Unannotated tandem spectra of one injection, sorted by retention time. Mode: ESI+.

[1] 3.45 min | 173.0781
mz,intensity
81.0349,123
88.0394,63
102.0937,74
130.0480,113
146.9944,106
173.0789,999

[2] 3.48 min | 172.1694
mz,intensity
84.0821,104
111.9527,197
122.0216,77
135.1191,154
148.9765,116
150.0085,289
170.1393,108
172.1714,999

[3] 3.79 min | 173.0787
mz,intensity
85.9436,115
127.0759,121
129.0521,111
132.0052,89
134.0091,64
146.0982,51
167.9726,134
173.0788,999

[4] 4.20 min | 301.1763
mz,intensity
91.0587,195
107.0851,123
108.0515,151
120.0817,143
133.1004,56
158.9318,100
161.1361,139
187.1534,123
187.9983,135
205.1547,107
208.1244,119
212.1077,84
213.1255,123
255.2029,107
257.0962,131
257.1829,119
283.1767,103
297.0949,199
299.0924,163
301.1782,999

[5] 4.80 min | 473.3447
mz,intensity
78.0039,9
93.0709,13
107.0878,14
109.1005,18
119.0865,19
135.1207,19
149.1357,9
163.1462,23
169.0572,10
177.1592,19
179.1317,9
203.1958,8
207.1694,8
231.2089,101
232.2103,13
251.0451,11
261.1770,10
291.2805,9
363.1671,21
409.3459,10
471.3042,14
473.3441,999

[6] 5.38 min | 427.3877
mz,intensity
83.0474,11
85.1000,18
87.0433,15
89.0587,11
91.0564,11
95.0836,25
121.0651,18
133.0858,20
151.0771,131
165.1066,11
170.1121,12
221.1172,14
227.1274,26
247.2085,12
253.1539,11
324.3261,999
325.3305,147
326.3319,25
389.3439,11
395.2150,12
425.3075,16
427.3927,64

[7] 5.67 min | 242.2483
mz,intensity
111.1140,55
141.0794,68
173.1154,44
242.2461,999

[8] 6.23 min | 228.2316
mz,intensity
83.0798,86
84.0820,78
158.9592,125
191.1792,86
228.2320,999

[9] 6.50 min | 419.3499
mz,intensity
109.0609,28
121.0626,58
121.1011,33
123.0424,48
135.0810,30
136.0528,38
137.0599,999
138.0650,91
149.0943,76
163.0767,199
164.0820,29
165.0908,31
177.0904,585
178.0961,60
191.1033,258
205.1201,27
242.2061,26
298.2815,51
311.2898,28
400.3290,103
401.3333,27
419.3441,210

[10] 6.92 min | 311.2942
mz,intensity
81.0689,114
95.0818,101
115.0556,196
119.0695,121
131.0870,75
157.0970,118
173.1335,111
173.8894,147
195.0863,95
199.1456,118
206.8875,121
211.1494,111
223.1414,82
229.2141,98
230.2275,147
256.2142,98
271.2774,219
278.2711,131
289.2702,95
293.1484,127
309.3110,202
311.2981,999

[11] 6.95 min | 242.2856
mz,intensity
90.0657,109
113.1285,115
141.1651,89
194.9403,89
242.2842,999

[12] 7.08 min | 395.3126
mz,intensity
97.1027,108
117.0554,69
123.1152,90
135.1174,105
137.0983,63
151.0218,71
158.0929,84
193.1955,87
207.2108,97
213.1656,134
228.2012,74
249.1880,71
254.1952,66
287.2603,76
324.3668,82
327.3071,74
349.8120,66
355.2655,66
393.2096,124
393.2807,92
393.3216,374
395.3160,999

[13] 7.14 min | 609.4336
mz,intensity
81.0714,23
83.0934,19
97.0990,26
104.0794,16
119.0942,16
123.0797,19
131.0676,16
260.1946,21
276.1575,21
283.2927,21
291.0006,16
311.2990,79
322.1694,34
336.2687,17
400.3697,17
434.2902,23
547.3978,27
554.4999,16
606.4010,58
606.4395,79
607.4199,330
609.4336,999

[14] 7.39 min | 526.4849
mz,intensity
93.0691,32
95.0885,46
97.1004,28
123.1073,30
149.1276,24
165.1626,25
236.2389,37
250.2533,79
252.2670,139
264.2675,999
265.2713,117
282.2792,128
310.3271,30
345.3531,34
460.4571,40
478.4706,73
479.4731,32
490.4597,150
508.4719,325
509.4761,63
512.3773,29
523.4644,32

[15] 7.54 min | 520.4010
mz,intensity
98.9868,54
111.0791,25
149.0967,124
163.0829,29
163.1113,79
173.0969,41
181.1219,41
190.1209,104
191.1058,85
207.1672,28
208.1425,30
209.1141,48
232.1390,62
250.1432,396
250.2696,26
251.1469,49
278.1388,101
279.1489,73
296.1481,46
297.1492,44
408.2725,88
520.3992,999

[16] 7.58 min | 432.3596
mz,intensity
80.9756,11
98.9839,999
109.1016,21
116.9941,99
135.0814,33
149.0609,11
151.0751,34
152.0839,28
164.0842,93
165.0842,20
167.0711,11
173.0969,13
176.0823,17
177.0900,10
189.0911,48
191.1068,274
192.1089,27
414.3466,15
432.3597,116

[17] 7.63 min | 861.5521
mz,intensity
98.9838,117
149.0600,193
163.1119,999
191.1052,124
219.1741,186
267.1231,163
415.1749,575
416.1775,133
429.3709,364
431.3493,309
432.3582,91
471.2394,584
472.2413,175
527.2991,506
528.3051,250
563.2305,117
581.2370,316
582.2346,116
637.2995,238
675.3535,117
693.3622,145
731.4111,126

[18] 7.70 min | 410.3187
mz,intensity
81.0706,140
83.0856,79
105.0715,111
121.0999,92
135.1144,145
147.1212,92
150.0669,210
151.0746,999
152.0786,269
161.1311,82
164.0774,78
176.0844,78
189.0904,431
191.1044,261
203.1066,180
203.1796,103
206.1285,137
217.1930,111
231.2113,80
274.1893,103
408.3319,84
410.3146,902

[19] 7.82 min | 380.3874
mz,intensity
88.1127,36
93.0711,41
97.0622,31
98.9811,37
107.0853,25
112.1143,34
119.0840,31
130.0729,27
156.1377,29
161.0947,50
170.1556,28
171.1203,25
175.1135,24
175.1379,40
177.1633,28
184.1862,39
189.1292,28
204.1907,32
235.1420,26
250.1352,38
378.3575,25
380.3889,999

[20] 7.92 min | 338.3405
mz,intensity
95.0886,112
101.0814,175
109.1006,155
127.1464,126
141.0551,179
165.1661,189
177.1752,179
209.1015,58
224.9838,102
259.8721,131
296.2954,175
303.3092,63
308.3327,102
319.3030,170
321.3181,165
336.1263,179
338.3441,999

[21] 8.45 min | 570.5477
mz,intensity
83.0868,59
97.1005,69
107.0863,65
109.1020,49
121.1004,42
151.1087,38
157.1013,44
167.0867,36
266.2855,257
282.2773,36
283.3018,42
284.2934,426
285.2964,145
302.3084,39
476.3621,36
534.5243,204
535.5311,84
552.5348,999
553.5385,327
554.5538,36
568.4471,42
570.5493,911

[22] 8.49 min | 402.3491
mz,intensity
84.0937,13
97.0997,20
107.0498,30
108.0562,46
109.0644,20
121.0643,64
122.0719,20
123.0455,21
136.0521,154
137.0602,589
138.0659,128
139.0702,17
149.0602,27
149.0970,24
150.0669,54
163.0760,43
177.0909,321
178.0971,18
191.1091,37
206.1358,15
400.3658,34
402.3498,999

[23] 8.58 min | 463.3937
mz,intensity
89.0600,20
95.0856,35
98.9626,30
98.9842,999
99.9872,17
116.9930,132
119.0858,20
149.1305,17
159.1211,17
161.1399,17
163.0619,21
171.1335,19
223.1593,17
247.2308,21
257.2301,21
279.2274,22
401.4095,21
444.3796,17
460.9613,19
461.3388,29
461.3813,165
463.3975,66

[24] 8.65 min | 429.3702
mz,intensity
85.1018,87
97.1018,123
119.0835,55
121.1034,85
137.0592,72
138.0991,78
149.0949,48
150.0939,40
163.1083,42
164.0790,63
165.0913,999
166.0950,173
167.0715,72
177.0902,91
189.0889,56
191.1031,54
204.1086,42
219.1479,56
289.2126,55
427.3645,215
427.3959,217
429.3692,543

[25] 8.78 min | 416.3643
mz,intensity
95.0871,15
97.1006,9
107.0486,10
122.0727,35
123.0794,44
131.0854,11
135.0799,25
149.0954,14
150.0679,82
151.0751,679
152.0803,79
162.0691,12
163.0731,15
163.1111,13
164.0830,15
165.0894,10
177.0905,67
191.1063,117
205.1230,34
206.1240,14
414.3795,15
416.3650,999

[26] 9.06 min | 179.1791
mz,intensity
81.0700,554
83.0861,114
93.0729,47
95.0859,467
97.1009,141
99.0873,61
109.1015,999
110.1050,104
119.0432,82
123.1167,826
124.1150,63
179.1769,528

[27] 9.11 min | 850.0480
mz,intensity
173.9955,52
175.9846,60
229.9209,53
232.9243,46
245.9379,292
246.9230,108
247.9351,52
254.9110,36
269.2507,132
283.2655,135
309.2794,79
311.2913,39
325.2678,46
359.9478,75
543.9686,51
563.9594,79
675.9847,179
805.5427,39
808.0015,999
808.9980,165
846.7422,41
850.0468,82

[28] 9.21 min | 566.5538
mz,intensity
81.0698,67
96.0883,67
105.0739,51
109.1029,69
157.1025,85
169.1032,106
197.1318,88
205.1613,172
254.2878,72
264.2674,113
266.2849,170
280.2637,67
282.2770,214
284.2905,123
285.3035,123
299.3067,137
302.3035,95
310.3098,194
327.3309,84
548.5405,999
549.5434,229
550.5432,97

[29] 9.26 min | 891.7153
mz,intensity
255.2317,224
256.2333,31
283.2632,999
284.2664,173
285.2689,23
311.2942,234
312.2960,26
313.2965,12
327.2893,13

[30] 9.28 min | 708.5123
mz,intensity
117.0683,34
135.1251,26
147.1106,35
251.0481,101
259.2520,24
327.0774,370
383.1443,110
384.1467,68
439.2017,332
440.2084,90
495.2681,809
496.2701,245
551.3283,251
552.3386,106
607.3911,179
608.3892,103
609.3894,25
663.3062,25
663.4543,999
664.4554,495
665.4531,42
708.5078,92

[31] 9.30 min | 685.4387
mz,intensity
83.0862,35
105.0707,40
125.1382,40
145.1037,38
167.9323,41
175.1447,34
251.0392,46
255.2283,34
282.2841,38
311.2935,130
359.2439,36
369.3356,35
411.3630,47
425.3946,39
496.2724,48
639.4316,39
667.6262,48
681.5646,47
682.5508,38
682.5936,43
683.5662,62
685.4335,999

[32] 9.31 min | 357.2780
mz,intensity
79.0555,125
107.0821,67
109.1033,107
122.1049,67
177.0979,70
187.1476,90
192.1512,90
215.1719,49
217.2006,75
221.1545,153
289.2156,142
310.3057,81
310.3463,67
321.2524,75
338.3409,107
340.3564,209
341.8327,104
357.2817,999

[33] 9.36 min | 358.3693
mz,intensity
81.0683,379
91.0523,305
93.0665,324
95.0863,379
119.0146,287
119.0912,342
133.0989,444
135.1206,324
147.1182,555
155.0584,352
181.1202,416
187.1431,305
195.1349,268
201.1657,388
221.1525,324
275.2127,361
276.2649,268
301.2188,333
310.3449,601
321.2483,315
340.3613,999
341.3460,315

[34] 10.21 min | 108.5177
mz,intensity
79.0002,152
88.0030,157
97.0080,461
106.0155,999

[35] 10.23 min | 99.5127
mz,intensity
86.9881,43
87.0039,91
87.1033,32
88.0041,478
89.0029,270
90.9500,80
96.0115,187
97.0101,999
97.0947,27
98.0078,354

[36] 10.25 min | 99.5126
mz,intensity
74.9390,30
78.0003,29
78.9991,35
87.0044,537
88.0056,238
95.9806,15
96.0097,730
97.0100,999
97.0937,15
98.0071,119

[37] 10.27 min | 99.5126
mz,intensity
87.0047,576
87.1184,62
88.0047,369
89.0027,47
90.0782,33
90.9472,20
91.0040,19
96.0092,822
97.0094,999
97.1010,25
97.1142,24
98.0075,44

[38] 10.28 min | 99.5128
mz,intensity
74.9394,23
77.9989,34
87.0041,693
87.1101,38
88.0063,142
88.0276,48
90.9467,61
92.9497,35
96.0089,999
96.1174,27
97.0101,789
97.0850,15
98.0093,85

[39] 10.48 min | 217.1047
mz,intensity
84.9606,57
100.9424,59
114.9729,139
116.9725,54
122.0425,70
128.9500,54
140.9869,93
156.9938,61
159.9137,54
168.9299,104
175.9794,61
192.9605,100
201.9732,68
203.9052,66
205.9236,36
217.1028,999

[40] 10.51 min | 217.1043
mz,intensity
113.1371,87
114.9734,57
131.9726,28
144.9811,59
153.9550,63
158.9977,43
168.9230,71
174.9289,55
175.9753,108
186.9362,47
213.8842,63
217.1041,999

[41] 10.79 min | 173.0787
mz,intensity
84.9626,52
90.9044,33
113.9619,35
125.9571,35
130.9678,303
131.0179,29
131.9252,59
131.9728,59
138.9863,63
143.9739,71
145.9882,46
148.9752,506
149.9391,29
149.9595,44
150.0168,192
155.1127,79
156.9656,52
167.9339,46
167.9509,69
173.0768,999

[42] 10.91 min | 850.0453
mz,intensity
173.9915,35
183.9498,22
208.9680,23
212.9144,28
227.9254,43
245.9357,182
247.9276,32
248.9147,26
254.9708,23
256.9689,22
258.9568,25
359.9622,33
451.9506,26
543.9553,25
563.9723,32
655.9629,28
675.9783,86
693.9799,25
695.9998,31
807.9987,999
809.0022,158
850.0477,121

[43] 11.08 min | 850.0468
mz,intensity
161.9885,19
166.0195,19
183.9551,29
227.9306,32
231.9265,19
232.9251,30
236.9549,30
245.9367,114
247.9305,44
268.9204,22
299.9309,28
472.9417,27
543.9538,50
563.9631,30
655.9749,49
675.9856,118
676.9854,26
807.0587,24
808.0019,999
809.0054,135
810.0070,42
850.0521,119

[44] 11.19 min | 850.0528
mz,intensity
175.9854,36
177.9833,36
227.9167,29
230.9260,36
234.9595,29
245.9382,73
247.9324,46
254.9807,31
299.9293,31
319.9354,33
391.9364,59
431.9532,37
451.9516,37
543.9565,51
563.9625,31
635.9672,31
655.9730,47
675.9846,131
676.9747,54
726.3973,32
808.0033,999
809.0063,185

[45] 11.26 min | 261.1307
mz,intensity
74.9745,113
145.1029,91
193.0023,133
199.1713,113
214.9251,71
219.9417,97
226.8921,78
238.9165,94
254.8891,74
259.1142,291
261.1317,999

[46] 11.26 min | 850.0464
mz,intensity
175.9882,67
182.9677,72
183.9488,49
185.9510,56
225.9312,49
227.9308,60
243.9401,50
245.9372,251
246.9209,110
248.9136,49
264.9403,47
299.9251,75
319.9260,91
320.9133,52
431.9475,100
543.9604,51
583.9758,66
655.9894,50
675.9796,170
808.0005,999
808.9985,131
850.0398,67

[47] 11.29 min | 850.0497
mz,intensity
175.9887,51
212.9145,48
225.9304,45
227.9222,47
228.9114,48
232.9214,43
245.9345,90
246.9184,82
247.9338,44
248.9139,40
299.9291,56
320.9337,40
324.9272,35
429.9545,38
543.9616,62
563.9683,31
655.9709,36
675.9721,79
808.0021,999
809.0040,189
809.0844,34
850.0482,152

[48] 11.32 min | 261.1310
mz,intensity
117.9129,118
121.9924,87
122.0564,97
126.0095,33
140.1032,57
150.9285,90
151.9836,64
154.9534,104
218.9259,54
261.1296,999

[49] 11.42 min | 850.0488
mz,intensity
155.9787,22
175.9876,36
181.9826,24
185.9497,29
228.9128,38
245.0079,36
245.9361,84
246.9221,73
247.9347,35
299.9247,43
324.9349,37
541.9561,26
543.9673,42
544.9780,30
563.9809,62
655.9895,38
675.9844,114
696.3661,23
808.0001,999
808.8230,26
809.0050,153
850.0461,124

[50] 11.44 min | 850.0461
mz,intensity
171.9978,48
183.9531,40
227.9286,55
232.9244,50
241.9460,36
243.9426,33
245.9337,120
246.9199,111
266.9223,41
299.9284,79
319.9380,87
324.9619,35
411.9480,36
543.9570,76
563.9583,39
655.9771,68
675.9812,180
696.0050,36
807.9984,999
809.0014,191
810.0032,35
850.0481,62

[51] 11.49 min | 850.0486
mz,intensity
175.9895,63
183.9505,44
185.9493,61
212.9150,47
227.9176,35
230.9289,33
238.9639,33
243.9382,40
245.9375,285
246.9207,107
247.9311,92
299.9261,35
319.9355,63
337.9456,55
451.9729,38
543.9587,66
563.9630,47
655.9578,36
675.9908,92
807.9969,999
809.0043,224
850.0506,87

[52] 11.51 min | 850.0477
mz,intensity
182.9715,33
227.9229,29
232.9224,44
234.9170,33
245.9360,128
246.9201,28
248.9152,33
254.9718,29
263.9489,28
319.9359,33
328.9698,28
344.9345,25
431.9440,33
451.9456,47
460.9933,29
543.9659,28
563.9674,34
675.9817,128
807.9984,999
808.9976,144
810.0016,36
850.0441,129

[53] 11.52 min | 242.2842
mz,intensity
110.0675,185
242.2843,999

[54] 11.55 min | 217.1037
mz,intensity
87.0451,58
89.0606,46
153.0717,89
200.1177,37
215.0899,39
217.1039,999

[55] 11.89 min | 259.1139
mz,intensity
143.0793,409
148.1228,863
157.0939,999
195.1113,681
207.8808,568
235.1561,772
257.0969,749

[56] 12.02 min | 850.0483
mz,intensity
175.9902,28
182.9700,19
212.9177,13
243.9393,20
245.9374,66
246.9197,25
247.9309,22
248.9175,36
254.9662,19
283.2621,89
284.2646,36
311.2930,113
319.9323,35
523.9500,22
543.9587,16
563.9637,34
655.9744,14
675.9820,67
808.0016,999
809.0012,139
810.0012,14
850.0457,116

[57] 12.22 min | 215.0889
mz,intensity
196.1224,92
215.0879,999

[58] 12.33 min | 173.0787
mz,intensity
89.9398,53
139.9654,130
173.0777,999

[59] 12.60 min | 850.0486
mz,intensity
185.9424,35
194.9813,36
227.9330,35
244.0173,29
245.9359,70
246.9205,29
248.9182,67
254.9659,54
299.9261,102
319.9376,30
364.7818,32
402.9470,40
411.9438,29
431.9449,32
543.9578,44
563.9615,70
567.9432,29
655.9772,30
675.9772,59
807.9985,999
809.0049,200
850.0463,112

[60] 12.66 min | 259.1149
mz,intensity
90.0641,138
168.9061,214
192.8853,114
204.1167,124
217.8624,195
229.9175,76
231.8976,166
241.1172,157
259.1145,999

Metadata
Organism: Homo sapiens
Acquired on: maXis
Preparation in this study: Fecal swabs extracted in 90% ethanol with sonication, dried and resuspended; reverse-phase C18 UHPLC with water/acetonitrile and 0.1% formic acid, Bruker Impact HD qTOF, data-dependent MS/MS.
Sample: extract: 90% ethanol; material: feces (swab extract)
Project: AMG 500 09202016
Keywords: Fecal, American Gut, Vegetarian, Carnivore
